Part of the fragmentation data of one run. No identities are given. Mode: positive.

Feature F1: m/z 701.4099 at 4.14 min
* 107.9654	60%
* 140.1215	72%
* 151.0413	84%
* 157.0836	95%
* 299.1100	65%
* 310.8086	77%
* 346.2279	67%
* 448.2622	67%
* 492.8088	54%
* 509.8269	100%
* 519.3805	72%
* 520.9738	58%
* 538.7860	70%
* 570.7444	56%
* 575.3422	77%
* 613.3248	54%
* 656.6868	98%
* 659.9296	56%

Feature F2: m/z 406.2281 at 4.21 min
* 133.0874	100%
* 164.9244	50%
* 221.1319	48%
* 222.1156	62%
* 224.1581	50%
* 231.1731	48%
* 324.2277	71%
* 339.0951	57%
* 341.8568	65%
* 356.8741	56%
* 361.2640	52%
* 362.8508	54%
* 364.8782	49%
* 369.3781	60%
* 371.4505	63%
* 382.1597	55%
* 399.1807	51%
* 404.2696	79%

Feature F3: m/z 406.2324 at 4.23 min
* 125.0946	51%
* 133.0860	100%
* 135.0070	49%
* 135.1041	68%
* 159.0955	50%
* 198.0771	48%
* 225.0739	51%
* 271.1433	49%
* 281.8925	53%
* 291.2045	50%
* 310.8646	52%
* 311.1559	59%
* 321.9775	48%
* 322.9568	49%
* 351.9545	68%
* 352.0068	64%
* 362.8661	61%
* 378.8753	50%

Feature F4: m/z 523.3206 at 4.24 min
* 107.9654	66%
* 133.9315	85%
* 205.1362	57%
* 252.9015	64%
* 270.8582	80%
* 289.1330	52%
* 328.0233	71%
* 328.0954	61%
* 340.1956	74%
* 341.1066	59%
* 403.1273	72%
* 409.1357	62%
* 413.2839	56%
* 432.8848	77%
* 433.3736	72%
* 459.0804	64%
* 476.8137	52%
* 521.2916	100%

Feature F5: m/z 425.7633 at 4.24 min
* 133.0875	80%
* 156.1022	94%
* 165.9818	82%
* 177.1087	92%
* 182.0858	88%
* 188.1050	86%
* 195.1441	94%
* 214.8932	76%
* 217.0518	80%
* 217.1134	94%
* 241.0756	75%
* 275.1300	80%
* 294.8807	80%
* 311.1735	76%
* 337.0824	76%
* 357.2390	76%
* 359.9526	76%
* 406.1099	100%

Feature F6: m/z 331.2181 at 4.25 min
* 95.0656	77%
* 111.0289	82%
* 127.0321	93%
* 141.0914	88%
* 146.0949	75%
* 152.1219	80%
* 152.9527	75%
* 174.0732	100%
* 179.0343	80%
* 180.9060	88%
* 182.0562	79%
* 209.9388	77%
* 219.0238	93%
* 227.1630	88%
* 230.9433	98%
* 239.9798	73%
* 240.2050	75%
* 258.0966	79%

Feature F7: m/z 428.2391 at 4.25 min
* 131.0746	12%
* 133.0851	12%
* 144.0740	13%
* 164.9193	11%
* 188.1050	12%
* 255.1569	11%
* 285.0223	15%
* 321.3671	14%
* 327.9080	12%
* 335.9506	12%
* 342.1882	13%
* 360.8595	11%
* 371.3241	11%
* 378.8908	13%
* 391.2106	11%
* 398.3463	14%
* 425.2292	11%
* 428.2331	100%

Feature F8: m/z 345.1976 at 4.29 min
* 132.0929	24%
* 135.0880	29%
* 142.0197	21%
* 150.9631	23%
* 171.9084	26%
* 178.9918	25%
* 189.0841	24%
* 204.1455	24%
* 219.1701	100%
* 219.2125	22%
* 220.1742	20%
* 225.9259	27%
* 236.9005	25%
* 253.8869	33%
* 263.0799	30%
* 290.8923	19%
* 304.1151	22%
* 305.7034	30%

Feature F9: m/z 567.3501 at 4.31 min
* 126.0515	66%
* 147.0830	68%
* 211.1548	76%
* 230.1215	98%
* 307.0656	60%
* 321.1212	66%
* 339.1394	100%
* 359.2811	80%
* 409.8167	96%
* 430.1977	94%
* 437.0111	62%
* 449.8946	52%
* 470.1317	74%
* 472.2746	98%
* 473.8417	58%
* 521.2330	52%
* 543.4253	72%
* 565.3228	60%

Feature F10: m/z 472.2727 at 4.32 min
* 122.0613	80%
* 133.0853	67%
* 166.0870	75%
* 177.1057	77%
* 183.1105	70%
* 188.0996	72%
* 232.9956	78%
* 283.0735	73%
* 350.1386	73%
* 368.9616	83%
* 393.3175	77%
* 398.8550	72%
* 403.7951	68%
* 411.1917	70%
* 414.9739	100%
* 422.8358	68%
* 425.8575	67%
* 430.1769	73%

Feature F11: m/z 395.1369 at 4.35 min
* 87.8923	46%
* 105.0590	37%
* 120.0807	35%
* 126.0368	100%
* 128.0157	39%
* 138.0395	98%
* 139.0422	49%
* 154.0328	40%
* 168.0628	36%
* 184.0396	79%
* 202.0518	43%
* 263.1380	49%
* 273.1167	44%
* 280.9144	38%
* 288.0850	44%
* 288.9200	38%
* 325.1891	46%
* 361.1017	36%

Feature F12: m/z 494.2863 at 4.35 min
* 74.9435	66%
* 79.9078	62%
* 133.0876	66%
* 142.9344	78%
* 221.1410	86%
* 250.8327	72%
* 283.0668	64%
* 315.1784	66%
* 330.9027	88%
* 343.8545	69%
* 362.8929	76%
* 371.0826	69%
* 415.1280	64%
* 469.1783	83%
* 475.2344	67%
* 477.8489	88%
* 479.3903	69%
* 491.2814	100%

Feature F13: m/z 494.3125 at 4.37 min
* 124.0794	91%
* 175.0014	73%
* 175.0988	75%
* 197.1539	87%
* 238.1243	73%
* 313.1533	73%
* 328.2180	91%
* 356.8968	75%
* 372.8367	76%
* 391.2084	76%
* 396.0377	80%
* 397.3498	82%
* 431.0978	91%
* 441.4825	87%
* 445.8213	76%
* 454.1597	100%
* 470.5199	76%
* 470.6667	80%

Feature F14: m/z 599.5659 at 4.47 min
* 135.0483	55%
* 140.1414	100%
* 210.1234	44%
* 267.0914	49%
* 340.1184	62%
* 342.8917	44%
* 386.9487	49%
* 394.9017	49%
* 398.3621	58%
* 410.1831	56%
* 446.8009	60%
* 449.8393	44%
* 460.3900	47%
* 473.9842	61%
* 486.9805	45%
* 568.2364	73%
* 578.2816	64%
* 597.3360	42%

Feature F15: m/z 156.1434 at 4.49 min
* 106.9605	42%
* 115.9756	47%
* 116.9722	31%
* 124.9789	7%
* 125.0835	36%
* 133.9845	100%
* 134.9377	29%
* 135.9801	31%
* 138.9504	34%
* 142.9867	50%
* 153.9093	30%

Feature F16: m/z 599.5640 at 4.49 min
* 140.1475	84%
* 144.0788	100%
* 159.0705	60%
* 175.0857	73%
* 254.1756	60%
* 420.3225	79%
* 420.7062	63%
* 438.9978	87%
* 442.7799	60%
* 444.8512	74%
* 460.4035	84%
* 463.3378	64%
* 482.0215	69%
* 486.4231	63%
* 486.7523	63%
* 543.7406	63%
* 544.7900	69%
* 597.8478	60%

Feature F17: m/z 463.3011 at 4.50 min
* 175.9558	66%
* 218.0941	87%
* 253.1168	100%
* 256.0830	55%
* 300.8957	81%
* 302.0672	65%
* 305.0077	53%
* 306.7691	55%
* 329.0082	66%
* 342.8402	55%
* 347.8668	53%
* 349.8854	58%
* 368.9118	82%
* 370.8909	50%
* 380.1122	89%
* 417.1336	73%
* 419.2134	53%
* 419.8330	48%

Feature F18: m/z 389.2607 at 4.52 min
* 120.8637	42%
* 134.0997	74%
* 149.0211	100%
* 176.9870	43%
* 189.1411	46%
* 200.9955	48%
* 205.1363	50%
* 218.8826	58%
* 247.9504	80%
* 272.8734	46%
* 279.9045	48%
* 290.0645	61%
* 291.1571	46%
* 291.8877	42%
* 331.1127	43%
* 331.6635	67%
* 339.0843	46%
* 349.2863	42%

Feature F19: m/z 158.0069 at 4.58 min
* 88.9517	34%
* 99.9532	41%
* 101.9489	27%
* 104.9591	26%
* 106.9648	40%
* 106.9895	27%
* 115.9628	24%
* 116.0636	39%
* 116.9313	27%
* 120.9272	30%
* 122.9426	24%
* 122.9735	39%
* 132.0816	28%
* 133.9800	100%
* 134.9378	23%
* 152.9529	23%

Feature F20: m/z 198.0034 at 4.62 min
* 120.9508	51%
* 122.9491	20%
* 138.9527	57%
* 140.9591	31%
* 154.9383	25%
* 156.9596	100%
* 157.9729	31%
* 158.9676	24%
* 158.9852	21%
* 168.9283	27%
* 173.9683	32%
* 174.9751	73%
* 175.9775	24%
* 176.9765	29%

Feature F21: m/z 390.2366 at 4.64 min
* 149.0235	100%
* 150.0271	49%
* 172.0050	50%
* 239.1298	40%
* 260.8861	51%
* 273.1003	51%
* 282.8828	49%
* 300.8855	50%
* 302.9154	39%
* 305.0600	54%
* 310.8965	44%
* 313.1007	38%
* 327.3787	46%
* 346.8765	42%
* 347.8558	40%
* 370.8412	50%
* 387.2859	39%
* 388.2383	39%

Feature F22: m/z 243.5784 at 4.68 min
* 115.9842	63%
* 116.9529	29%
* 123.1125	29%
* 126.1320	36%
* 127.0792	44%
* 134.9909	33%
* 140.1440	100%
* 141.1463	43%
* 157.9354	33%
* 176.9367	32%
* 178.0000	31%
* 179.9410	32%
* 193.1365	33%
* 198.9382	44%
* 202.9274	36%
* 219.9410	37%
* 226.1803	62%
* 227.1361	34%

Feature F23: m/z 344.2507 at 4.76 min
* 73.0533	40%
* 141.0417	42%
* 174.0769	70%
* 175.0776	42%
* 184.9112	45%
* 197.0113	43%
* 212.1100	45%
* 223.9466	54%
* 227.8563	56%
* 230.1398	100%
* 235.1360	46%
* 264.8678	48%
* 264.9164	42%
* 277.0977	40%
* 281.9124	36%
* 294.0711	37%
* 314.2107	56%
* 344.2492	41%

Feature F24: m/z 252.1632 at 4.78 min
* 101.9509	45%
* 129.0658	33%
* 136.9263	34%
* 138.9413	30%
* 148.1179	30%
* 159.1207	34%
* 180.9462	36%
* 183.0513	45%
* 185.9901	41%
* 198.9185	100%
* 199.0111	36%
* 200.9278	34%
* 202.0211	38%
* 211.1374	32%
* 216.9416	56%
* 225.1606	37%
* 234.9537	32%
* 236.9311	33%

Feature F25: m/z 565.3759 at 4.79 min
* 164.9169	63%
* 199.1824	73%
* 201.0858	78%
* 222.8788	59%
* 242.1493	73%
* 274.1373	57%
* 326.0906	98%
* 333.1549	78%
* 354.8844	100%
* 363.1848	94%
* 383.2191	98%
* 414.8726	90%
* 433.9665	80%
* 436.1751	71%
* 440.8138	78%
* 479.1506	73%
* 517.1875	82%
* 543.8521	73%

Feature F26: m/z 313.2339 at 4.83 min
* 103.0733	30%
* 135.1089	31%
* 146.0998	33%
* 184.1143	37%
* 185.1217	78%
* 186.1207	53%
* 193.0203	36%
* 198.1278	60%
* 199.1382	33%
* 212.1393	34%
* 212.8763	30%
* 229.1232	33%
* 243.1476	32%
* 250.9116	30%
* 254.9442	30%
* 256.9630	44%
* 268.2043	100%
* 311.2019	29%

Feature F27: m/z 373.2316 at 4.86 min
* 141.0372	65%
* 163.1148	94%
* 183.0433	82%
* 184.9385	70%
* 192.9042	78%
* 195.0581	80%
* 197.0507	80%
* 197.1820	68%
* 214.0394	83%
* 269.8865	80%
* 271.9077	89%
* 295.0656	80%
* 297.9444	68%
* 304.8967	68%
* 313.1959	70%
* 320.8788	67%
* 325.9362	70%
* 327.8723	100%

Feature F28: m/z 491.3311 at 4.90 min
* 98.0085	100%
* 160.9863	66%
* 195.0911	84%
* 222.9706	62%
* 223.0717	60%
* 224.9961	53%
* 251.9653	71%
* 360.9008	75%
* 366.8729	65%
* 381.9650	69%
* 385.9234	54%
* 390.7791	66%
* 407.2535	53%
* 411.8493	54%
* 414.8477	68%
* 419.2292	65%
* 428.8523	53%
* 474.2656	71%

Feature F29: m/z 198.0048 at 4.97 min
* 72.9955	34%
* 87.9408	55%
* 96.9966	33%
* 120.9548	78%
* 121.0081	40%
* 122.9425	32%
* 123.9489	41%
* 125.0034	38%
* 136.9170	33%
* 139.9707	36%
* 156.9041	35%
* 156.9634	100%
* 157.0986	35%
* 157.9779	48%
* 158.9662	35%
* 161.0598	49%
* 170.9260	33%
* 181.0560	35%

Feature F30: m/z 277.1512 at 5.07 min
* 122.0943	23%
* 153.0217	29%
* 162.9420	30%
* 166.9577	27%
* 167.0014	23%
* 180.9302	31%
* 184.8654	31%
* 185.9304	25%
* 189.0453	22%
* 196.9053	26%
* 198.9280	25%
* 198.9467	50%
* 207.1309	26%
* 210.9119	30%
* 212.9459	33%
* 216.9382	52%
* 230.9373	39%
* 234.9534	100%

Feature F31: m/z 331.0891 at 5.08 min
* 135.0048	88%
* 153.0932	66%
* 207.8907	64%
* 217.0402	67%
* 217.0784	69%
* 219.1006	66%
* 245.1566	78%
* 246.8767	64%
* 247.9066	84%
* 252.9491	76%
* 258.9128	100%
* 260.1633	76%
* 263.1358	76%
* 269.9257	66%
* 281.1413	72%
* 295.9037	91%
* 329.1654	67%
* 329.1961	74%

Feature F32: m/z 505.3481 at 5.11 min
* 208.1750	100%
* 245.0757	69%
* 263.1123	76%
* 263.1349	94%
* 266.1798	83%
* 300.1438	70%
* 305.1505	82%
* 343.1907	85%
* 376.8253	87%
* 381.8763	89%
* 389.4040	80%
* 397.3344	96%
* 420.9066	78%
* 424.0648	85%
* 429.8223	93%
* 465.1135	78%
* 470.4297	74%
* 476.8795	72%

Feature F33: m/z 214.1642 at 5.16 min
* 104.9570	19%
* 119.0848	22%
* 121.0673	35%
* 128.0638	22%
* 134.9423	19%
* 136.9240	19%
* 142.0007	22%
* 143.9952	24%
* 156.0874	33%
* 157.0886	19%
* 170.0969	28%
* 171.1031	100%
* 172.1120	19%
* 173.1030	28%
* 175.9849	29%
* 184.1084	25%
* 185.1306	23%
* 214.1621	19%

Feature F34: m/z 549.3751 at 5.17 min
* 133.9684	55%
* 238.9943	53%
* 258.1095	58%
* 358.1991	64%
* 361.9418	53%
* 406.7120	72%
* 411.7529	59%
* 413.2849	54%
* 439.0270	57%
* 453.2527	68%
* 454.2447	70%
* 460.2413	54%
* 473.0187	65%
* 487.2663	59%
* 488.2979	100%
* 504.2657	66%
* 505.2713	73%
* 510.2645	95%

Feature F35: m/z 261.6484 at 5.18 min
* 105.0748	58%
* 114.9619	54%
* 145.0952	55%
* 174.0812	58%
* 177.1010	47%
* 180.0852	54%
* 198.0801	56%
* 205.1336	51%
* 223.0721	47%
* 223.1583	46%
* 226.1264	47%
* 235.1180	46%
* 244.1269	100%

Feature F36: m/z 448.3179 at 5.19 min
* 131.0857	32%
* 146.1119	27%
* 147.1211	32%
* 158.0843	44%
* 159.1191	27%
* 161.1333	21%
* 199.1476	47%
* 209.1349	29%
* 210.1438	22%
* 213.1635	42%
* 227.1437	42%
* 227.1801	35%
* 229.1605	23%
* 243.1753	24%
* 319.2399	60%
* 337.2517	100%
* 338.2566	21%
* 412.2865	56%

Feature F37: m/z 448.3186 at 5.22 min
* 107.0883	44%
* 117.0799	44%
* 131.0852	67%
* 150.0961	43%
* 158.0829	96%
* 187.1427	63%
* 199.1456	59%
* 200.1490	54%
* 209.1351	75%
* 223.1759	48%
* 224.1433	40%
* 225.1566	45%
* 227.1424	65%
* 235.1514	93%
* 337.2531	100%
* 338.2521	57%
* 376.9138	45%
* 412.2805	41%

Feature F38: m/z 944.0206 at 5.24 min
* 104.1184	100%
* 135.0508	51%
* 263.1472	73%
* 300.1051	82%
* 482.3091	75%
* 500.7753	51%
* 548.7822	71%
* 632.2322	73%
* 653.2119	61%
* 693.6436	63%
* 697.6647	57%
* 714.0461	51%
* 784.9371	71%
* 811.6020	71%
* 826.1880	63%
* 827.1265	69%
* 864.9036	45%
* 881.8433	55%

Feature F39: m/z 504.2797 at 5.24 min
* 156.1045	63%
* 179.1166	85%
* 189.1654	63%
* 210.0481	61%
* 250.1455	67%
* 250.1724	75%
* 252.0789	61%
* 291.1735	100%
* 307.9340	60%
* 329.0510	66%
* 348.0518	66%
* 368.8959	63%
* 377.1760	63%
* 395.6689	63%
* 403.4785	79%
* 414.8596	70%
* 428.9304	57%
* 449.2396	76%

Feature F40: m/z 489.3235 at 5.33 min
* 133.0648	45%
* 141.0940	48%
* 183.0730	39%
* 187.0313	45%
* 189.0838	92%
* 202.0819	60%
* 218.0768	47%
* 219.0913	100%
* 220.0871	36%
* 266.0066	40%
* 277.0651	37%
* 290.2141	36%
* 326.0299	41%
* 343.2315	48%
* 363.2031	72%
* 377.2738	41%
* 388.8546	43%
* 413.2652	36%

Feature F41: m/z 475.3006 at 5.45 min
* 134.9470	16%
* 171.0692	22%
* 205.1364	17%
* 209.9477	21%
* 250.1775	100%
* 251.1766	26%
* 268.1813	17%
* 291.1505	17%
* 321.1355	18%
* 349.2667	16%
* 366.8583	19%
* 382.9972	17%
* 398.8274	17%
* 414.8525	17%
* 415.9153	15%
* 415.9681	15%
* 429.4262	17%
* 436.7907	23%

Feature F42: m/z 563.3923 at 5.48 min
* 180.1067	41%
* 184.0788	36%
* 235.1516	34%
* 250.1791	45%
* 295.7841	41%
* 316.1475	36%
* 321.1606	36%
* 368.2702	34%
* 373.2061	36%
* 408.8545	36%
* 430.3383	36%
* 432.9120	35%
* 470.8356	42%
* 485.7960	44%
* 534.8162	42%
* 541.3073	47%
* 561.3216	43%
* 561.3638	100%

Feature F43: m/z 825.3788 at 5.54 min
* 262.2546	62%
* 280.2672	43%
* 322.9893	28%
* 366.0370	100%
* 367.0477	50%
* 384.0470	79%
* 386.0655	35%
* 528.0878	95%
* 546.0965	70%
* 602.2383	43%
* 603.2604	35%
* 645.2893	28%
* 646.2945	35%
* 663.3024	88%
* 664.3108	27%
* 764.2725	30%
* 764.3118	49%
* 765.3018	26%

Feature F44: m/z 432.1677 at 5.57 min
* 119.0926	33%
* 155.0798	36%
* 227.1215	35%
* 238.9609	33%
* 262.2538	100%
* 265.1764	31%
* 288.9340	31%
* 298.9041	35%
* 320.1381	36%
* 321.1525	47%
* 329.8867	35%
* 344.9743	79%
* 376.0457	31%
* 387.2943	41%
* 392.8644	33%
* 397.4737	42%
* 399.2255	39%
* 401.7747	52%

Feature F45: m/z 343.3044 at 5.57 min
* 104.9878	12%
* 113.0939	9%
* 138.9274	9%
* 151.1076	9%
* 183.1760	16%
* 207.2373	11%
* 211.9715	10%
* 219.0862	10%
* 240.2311	100%
* 241.2060	10%
* 241.2331	25%
* 245.1632	11%
* 250.9277	13%
* 255.1098	9%
* 261.9613	9%
* 266.8481	10%
* 276.8864	9%
* 333.9079	10%

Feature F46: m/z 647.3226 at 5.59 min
* 151.0855	11%
* 154.8864	10%
* 158.0681	10%
* 166.0872	13%
* 175.1359	10%
* 179.1091	10%
* 262.2511	34%
* 270.0774	10%
* 332.0292	16%
* 335.9146	13%
* 350.0408	70%
* 351.0744	11%
* 368.0483	100%
* 369.0634	16%
* 444.0251	11%
* 491.9703	11%
* 512.5139	12%
* 554.5524	13%

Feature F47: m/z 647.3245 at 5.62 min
* 109.0062	15%
* 129.1383	15%
* 240.9183	17%
* 262.0319	12%
* 262.2551	23%
* 263.2549	22%
* 264.9233	13%
* 270.0809	12%
* 350.0422	71%
* 363.2154	13%
* 368.0512	100%
* 418.0572	13%
* 452.3932	14%
* 453.8506	12%
* 461.0319	13%
* 480.9127	15%
* 531.2457	12%
* 536.9263	13%

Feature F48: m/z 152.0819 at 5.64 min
* 87.0214	38%
* 96.0274	64%
* 98.9569	30%
* 105.0317	34%
* 105.1020	18%
* 114.0373	100%
* 115.0068	26%
* 116.9267	37%
* 120.0622	32%
* 124.0085	60%
* 125.0125	32%
* 129.0570	40%
* 130.9564	34%
* 133.0102	31%
* 135.0952	13%
* 138.0233	37%
* 141.9820	30%
* 142.0148	35%

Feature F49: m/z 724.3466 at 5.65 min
* 107.9656	15%
* 280.2580	15%
* 361.3292	18%
* 363.9899	18%
* 379.1899	16%
* 393.1207	14%
* 419.8378	18%
* 426.0142	18%
* 427.0652	82%
* 428.0612	27%
* 445.0726	100%
* 446.0674	43%
* 487.2714	15%
* 493.4195	16%
* 544.1824	17%
* 569.7853	16%
* 650.7087	16%
* 707.3220	14%

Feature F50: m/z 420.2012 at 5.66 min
* 121.1002	33%
* 152.0730	33%
* 182.1505	35%
* 186.9143	38%
* 247.1021	38%
* 259.2393	43%
* 276.2730	41%
* 278.1793	38%
* 294.2766	33%
* 312.0453	38%
* 322.9915	100%
* 331.1819	35%
* 366.0318	53%
* 368.0383	32%
* 387.0002	35%
* 398.3587	46%
* 417.2682	35%
* 418.0817	39%

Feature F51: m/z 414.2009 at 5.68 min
* 111.1149	18%
* 121.1001	17%
* 184.0975	21%
* 197.0813	31%
* 205.1591	20%
* 232.9226	21%
* 246.1641	18%
* 255.1252	18%
* 256.0511	20%
* 257.9560	18%
* 264.2681	100%
* 265.2720	29%
* 299.9814	19%
* 322.9919	46%
* 352.8849	18%
* 366.0268	35%
* 380.0656	18%
* 384.0464	29%

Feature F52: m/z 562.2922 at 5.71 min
* 223.1344	9%
* 262.2574	13%
* 265.0048	12%
* 283.0188	100%
* 284.0264	19%
* 285.0208	8%
* 302.2430	21%
* 303.2446	10%
* 305.1678	9%
* 307.1528	9%
* 331.9717	8%
* 368.2242	10%
* 392.1816	9%
* 430.8336	9%
* 434.1823	9%
* 453.1087	10%
* 559.0276	11%
* 560.3507	8%

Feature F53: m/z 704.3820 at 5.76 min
* 109.0290	9%
* 154.1045	10%
* 214.1413	10%
* 261.0348	11%
* 264.2689	100%
* 265.2724	41%
* 266.2726	18%
* 282.2766	43%
* 291.1504	10%
* 294.2729	10%
* 322.2600	10%
* 346.9059	9%
* 385.2206	10%
* 408.4681	10%
* 453.0876	9%
* 540.4230	11%
* 564.3060	9%
* 625.5803	11%

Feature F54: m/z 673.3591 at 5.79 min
* 130.0580	29%
* 163.0615	54%
* 167.1119	35%
* 169.1032	51%
* 173.1292	29%
* 189.1627	32%
* 194.1223	30%
* 213.1636	33%
* 215.1767	73%
* 216.1791	31%
* 229.1945	35%
* 257.1903	100%
* 261.1528	30%
* 275.1916	29%
* 314.1791	30%
* 331.2226	31%
* 385.9120	31%
* 518.2153	32%

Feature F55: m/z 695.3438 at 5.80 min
* 187.0204	77%
* 292.1295	62%
* 331.8741	83%
* 356.1495	65%
* 357.1568	100%
* 357.6685	85%
* 378.8333	73%
* 470.8228	71%
* 472.9024	79%
* 523.8449	100%
* 534.2636	67%
* 536.7651	85%
* 538.2925	69%
* 592.7351	75%
* 598.0432	88%
* 631.7037	67%
* 649.9758	94%
* 654.3996	65%

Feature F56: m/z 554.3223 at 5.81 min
* 63.9729	14%
* 111.1151	13%
* 147.1145	15%
* 158.1057	13%
* 161.1332	13%
* 165.1216	12%
* 177.0560	16%
* 195.1034	15%
* 221.2230	14%
* 235.1517	14%
* 259.2431	28%
* 274.2530	13%
* 276.2662	100%
* 277.2719	22%
* 281.1716	12%
* 375.1466	13%
* 453.2320	15%
* 552.3751	14%

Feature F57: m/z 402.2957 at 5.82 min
* 114.0548	8%
* 116.0691	10%
* 174.0746	68%
* 175.0807	24%
* 228.1905	9%
* 230.1386	100%
* 231.1407	16%
* 240.9680	9%
* 249.8663	9%
* 265.1018	9%
* 274.1740	10%
* 286.2020	26%
* 287.2078	9%
* 291.1576	9%
* 295.9418	9%
* 342.2641	21%
* 342.3694	11%
* 348.1830	9%

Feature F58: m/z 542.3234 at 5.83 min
* 93.0718	10%
* 98.0187	12%
* 133.9779	10%
* 134.0793	11%
* 237.0725	12%
* 237.1399	11%
* 251.2336	11%
* 264.2664	100%
* 265.2703	10%
* 282.9099	12%
* 287.1269	10%
* 386.4722	11%
* 395.4868	19%
* 439.8414	14%
* 442.4918	12%
* 448.3431	11%
* 456.8878	11%
* 462.8247	10%

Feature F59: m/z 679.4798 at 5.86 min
* 122.1056	96%
* 145.1034	80%
* 158.9679	83%
* 161.0966	87%
* 170.9445	85%
* 259.2066	96%
* 288.0112	81%
* 304.0185	94%
* 348.6586	85%
* 356.1501	93%
* 446.7684	93%
* 462.2683	96%
* 463.2445	89%
* 524.8252	81%
* 579.1641	91%
* 582.2673	87%
* 658.4490	100%
* 677.4254	94%

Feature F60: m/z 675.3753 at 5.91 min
* 105.0692	57%
* 134.1205	54%
* 137.0405	54%
* 148.1324	56%
* 169.1016	66%
* 175.1305	59%
* 187.1455	56%
* 215.1785	52%
* 219.1359	54%
* 241.1994	63%
* 257.1966	62%
* 277.2106	100%
* 351.2420	67%
* 389.2389	53%
* 447.0117	57%
* 460.4848	52%
* 489.2851	65%
* 545.8173	54%

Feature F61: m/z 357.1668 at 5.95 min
* 91.0000	34%
* 135.0823	36%
* 147.0322	36%
* 155.0299	30%
* 156.0324	39%
* 170.0735	30%
* 177.0029	32%
* 182.0241	37%
* 195.1026	64%
* 219.0530	69%
* 228.0579	62%
* 237.0629	33%
* 246.1017	36%
* 267.1306	38%
* 276.1248	100%
* 288.1221	32%
* 293.0560	70%
* 315.1638	73%

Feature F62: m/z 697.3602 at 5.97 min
* 107.9653	69%
* 111.0456	67%
* 117.0927	83%
* 301.1751	67%
* 347.0911	79%
* 356.9004	98%
* 361.2488	73%
* 425.2412	73%
* 454.2697	79%
* 498.7512	77%
* 540.8295	83%
* 571.3099	73%
* 582.8083	100%
* 604.8168	67%
* 610.8917	92%
* 639.9781	73%
* 694.3153	79%
* 695.3267	71%

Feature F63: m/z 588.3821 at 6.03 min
* 104.1060	15%
* 125.0902	15%
* 176.1487	18%
* 183.0971	18%
* 183.9842	15%
* 184.0720	100%
* 185.0711	35%
* 272.0488	23%
* 324.7263	17%
* 335.2232	15%
* 339.1980	18%
* 365.9552	15%
* 383.2113	18%
* 391.2086	16%
* 457.1509	17%
* 552.2202	18%
* 570.3595	23%
* 571.3582	17%

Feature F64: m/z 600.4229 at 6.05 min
* 113.0577	19%
* 223.0957	27%
* 249.0203	20%
* 262.9733	20%
* 304.1602	21%
* 315.0936	19%
* 348.1527	26%
* 437.1918	46%
* 438.1955	60%
* 462.1347	20%
* 498.8050	19%
* 501.0256	25%
* 540.2839	24%
* 582.3989	100%
* 583.3989	29%
* 597.0889	19%
* 597.4033	21%
* 597.9403	21%

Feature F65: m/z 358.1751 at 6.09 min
* 138.0209	20%
* 147.0328	54%
* 149.0763	20%
* 155.0325	24%
* 156.0361	74%
* 159.0304	23%
* 170.9937	26%
* 188.0342	21%
* 191.0412	24%
* 201.0050	26%
* 208.0630	20%
* 228.0565	38%
* 247.1302	20%
* 277.1378	100%
* 293.0533	39%
* 311.0674	23%
* 340.1519	22%
* 353.2705	21%

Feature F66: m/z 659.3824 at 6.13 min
* 97.0319	19%
* 117.0972	26%
* 173.1346	21%
* 243.2129	19%
* 262.2317	21%
* 333.2387	21%
* 335.2655	36%
* 364.2441	21%
* 428.9191	24%
* 437.1920	100%
* 438.1904	19%
* 451.1749	21%
* 489.1198	21%
* 490.2852	21%
* 530.9339	20%
* 635.0696	23%
* 642.7011	20%
* 657.3047	20%

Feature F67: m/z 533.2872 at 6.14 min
* 109.1039	67%
* 135.1136	80%
* 147.0565	79%
* 183.1161	71%
* 234.0756	100%
* 259.1052	64%
* 262.9833	67%
* 277.1843	62%
* 278.2025	62%
* 294.1605	64%
* 304.2230	80%
* 305.1297	73%
* 315.1964	80%
* 319.1806	65%
* 377.1925	77%
* 409.9419	68%
* 531.2689	64%
* 531.3767	68%

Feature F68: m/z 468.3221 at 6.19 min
* 110.0455	16%
* 113.0599	21%
* 123.0816	16%
* 125.0002	17%
* 131.0063	22%
* 154.9085	17%
* 184.0723	100%
* 197.1344	23%
* 199.0364	16%
* 265.0560	17%
* 275.0674	17%
* 340.9341	16%
* 341.2538	21%
* 358.1690	22%
* 398.2948	17%
* 413.2890	16%
* 433.1543	17%
* 439.8323	17%

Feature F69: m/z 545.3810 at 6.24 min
* 95.0501	23%
* 102.0412	30%
* 104.1072	56%
* 161.0950	27%
* 184.0737	100%
* 210.1320	23%
* 271.0940	25%
* 317.1351	23%
* 346.1573	23%
* 366.8501	28%
* 366.8806	24%
* 442.5031	25%
* 444.4857	24%
* 451.8211	26%
* 468.8201	29%
* 500.5085	25%
* 524.3157	35%
* 543.3177	24%

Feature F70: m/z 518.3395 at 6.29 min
* 104.1064	25%
* 105.1141	24%
* 124.9968	13%
* 132.0975	13%
* 166.0716	13%
* 180.1466	14%
* 184.0727	100%
* 229.2136	15%
* 235.1027	16%
* 240.0972	16%
* 257.0331	12%
* 342.1995	12%
* 355.0795	13%
* 370.0176	13%
* 394.3327	14%
* 430.3147	14%
* 474.0886	16%
* 516.3144	13%

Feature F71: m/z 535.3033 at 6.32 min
* 55.9701	11%
* 104.1066	100%
* 132.1003	18%
* 133.1073	13%
* 162.9597	9%
* 199.0420	8%
* 223.0957	10%
* 233.0836	10%
* 239.0589	10%
* 265.9738	12%
* 343.0688	9%
* 396.3824	12%
* 440.2873	9%
* 449.1306	9%
* 453.0746	11%
* 461.4162	11%
* 468.1442	9%
* 487.3190	10%

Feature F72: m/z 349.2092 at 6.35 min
* 106.9832	71%
* 118.9479	64%
* 133.0944	67%
* 135.0486	67%
* 147.0419	67%
* 169.0394	100%
* 180.1064	67%
* 188.0477	71%
* 207.1422	75%
* 213.9315	72%
* 224.8650	71%
* 235.1330	79%
* 236.9076	72%
* 253.1168	74%
* 296.9315	71%
* 297.1305	75%
* 300.9198	69%
* 320.9462	82%

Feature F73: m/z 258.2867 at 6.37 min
* 68.0342	40%
* 93.0697	43%
* 108.8690	32%
* 134.9447	34%
* 151.9281	33%
* 152.9725	34%
* 165.0243	33%
* 171.1040	53%
* 171.9110	32%
* 182.0967	36%
* 184.1122	55%
* 200.9251	34%
* 203.0551	34%
* 208.9194	35%
* 236.9373	43%
* 252.9551	36%
* 256.2085	87%
* 256.3027	100%

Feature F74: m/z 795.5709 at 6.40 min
* 149.0593	76%
* 183.1214	69%
* 215.1328	100%
* 245.0508	70%
* 301.1756	67%
* 311.1247	96%
* 343.1354	69%
* 351.2160	76%
* 396.1570	87%
* 405.1644	70%
* 407.1700	85%
* 560.7656	83%
* 587.3009	93%
* 589.2753	93%
* 636.8211	78%
* 640.7649	72%
* 749.3901	72%
* 793.4041	78%

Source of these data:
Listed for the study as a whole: Acropora, Porites
Acquired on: maXis
Material: coral or algae tissue disc
Extract: 70% methanol
Method: maXis qTOF positive mode
Setting: Starbuck island
Transect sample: B
Project: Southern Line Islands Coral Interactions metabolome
